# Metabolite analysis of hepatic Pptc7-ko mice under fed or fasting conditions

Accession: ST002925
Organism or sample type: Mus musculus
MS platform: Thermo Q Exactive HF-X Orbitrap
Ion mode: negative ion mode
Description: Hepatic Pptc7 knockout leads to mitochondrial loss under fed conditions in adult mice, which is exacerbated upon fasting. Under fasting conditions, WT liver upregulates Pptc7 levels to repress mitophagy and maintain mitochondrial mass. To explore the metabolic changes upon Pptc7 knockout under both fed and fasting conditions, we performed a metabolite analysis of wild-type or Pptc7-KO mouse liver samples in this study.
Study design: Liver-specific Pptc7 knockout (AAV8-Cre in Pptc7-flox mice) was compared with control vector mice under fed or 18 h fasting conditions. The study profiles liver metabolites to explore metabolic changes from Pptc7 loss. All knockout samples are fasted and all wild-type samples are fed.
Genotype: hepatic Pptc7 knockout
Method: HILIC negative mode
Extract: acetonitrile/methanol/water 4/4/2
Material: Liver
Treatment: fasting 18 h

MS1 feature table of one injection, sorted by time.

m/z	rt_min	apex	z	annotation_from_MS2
162.9392	11.87	6.3e6	-
159.9645	11.94	6.2e6	1
156.8626	11.96	7.9e6	1
156.9902	12.00	6.9e8	1
352.9452	12.00	6.0e7	1
450.9223	12.00	3.6e7	1
254.9679	12.00	3.4e7	1
548.8995	12.00	1.3e7	1
142.9744	12.00	6.8e6	1
434.9481	12.00	1.0e7	1
336.9712	12.04	1.4e7	-
238.9939	12.11	1.5e7	-
418.9745	12.12	6.0e6	1
320.9972	12.15	1.7e7	-
140.9077	12.15	1.1e7	-
143.9905	12.17	9.8e6	1
141.0162	12.18	7.9e8	1
223.0198	12.18	7.7e7	1
305.0234	12.18	5.3e7	1
387.0265	12.18	2.8e7	1
403.0003	12.18	1.3e7	1
469.0295	12.18	1.0e7	1
127.0004	12.18	7.3e6	1
485.0035	12.18	5.6e6	1
124.0008	12.19	7.6e6	1
141.1234	12.22	8.3e6	-
312.0605	12.64	8.3e6	1
140.0111	12.88	4.1e7	-
78.9580	12.88	9.8e6	-
217.9889	12.88	5.7e6	-
242.0798	14.27	1.3e7	1	C7H17NO6P-
168.0425	14.27	9.1e6	1	C4H11NO4P-
391.9082	15.52	9.8e6	-
508.8125	15.52	7.8e6	1
173.9567	15.85	1.5e7	-
235.9532	16.27	1.9e7	-
371.8680	16.38	9.0e6	-
313.9309	16.39	2.3e7	-
208.9341	16.39	1.1e7	-
234.9212	16.39	1.0e7	-
286.9118	16.39	5.5e6	-
232.9244	16.45	9.4e7	-
310.9019	16.45	5.1e7	-
370.8686	16.45	3.6e7	-
292.8914	16.45	3.4e7	-
154.9466	16.45	1.7e7	-
430.8353	16.45	1.2e7	1
372.8649	16.45	6.2e6	-
172.9572	16.45	1.4e8	-
174.9538	16.45	1.1e7	-
232.9786	17.04	2.7e7	-
233.9238	17.04	1.4e7	-
312.8984	17.04	7.1e6	-
293.8909	17.04	7.0e6	-
145.0973	17.30	1.7e7	1
131.0816	17.30	1.6e7	1
292.9457	17.38	1.5e7	-
311.9014	17.39	1.0e7	-
156.0004	17.98	9.0e6	-
156.9976	17.98	6.6e6	-
155.0009	17.99	1.7e8	-
94.9796	18.59	2.7e7	-
154.9466	20.24	1.1e7	-
172.9571	22.11	5.5e7	-
154.9465	22.11	1.1e7	-
232.9784	22.11	8.4e6	-
173.9567	22.14	5.7e6	-
232.9243	22.15	3.1e8	-
292.9456	22.15	5.6e7	-
233.9238	22.15	4.7e7	1
293.8909	22.15	3.3e7	-
234.9213	22.15	3.3e7	-
294.8879	22.15	2.3e7	-
293.9450	22.15	8.4e6	1
370.8686	22.17	6.1e7	1
312.8984	22.17	2.8e7	-
430.8352	22.17	1.1e7	-
310.9019	22.18	2.0e8	-
292.8914	22.18	1.6e8	-
311.9014	22.18	4.1e7	-
434.8610	22.18	1.7e7	1
352.8576	22.18	7.1e6	-
494.8279	22.18	5.8e6	-
572.8053	22.18	5.7e6	1
283.2641	22.24	1.8e7	1
112.9846	22.26	7.9e6	-
255.2327	22.34	2.9e7	-
82.9531	22.43	9.9e6	-
146.9650	22.84	6.6e7	1
314.9276	22.93	1.0e7	-
374.8942	22.93	7.2e6	-
143.9905	22.95	8.0e6	-
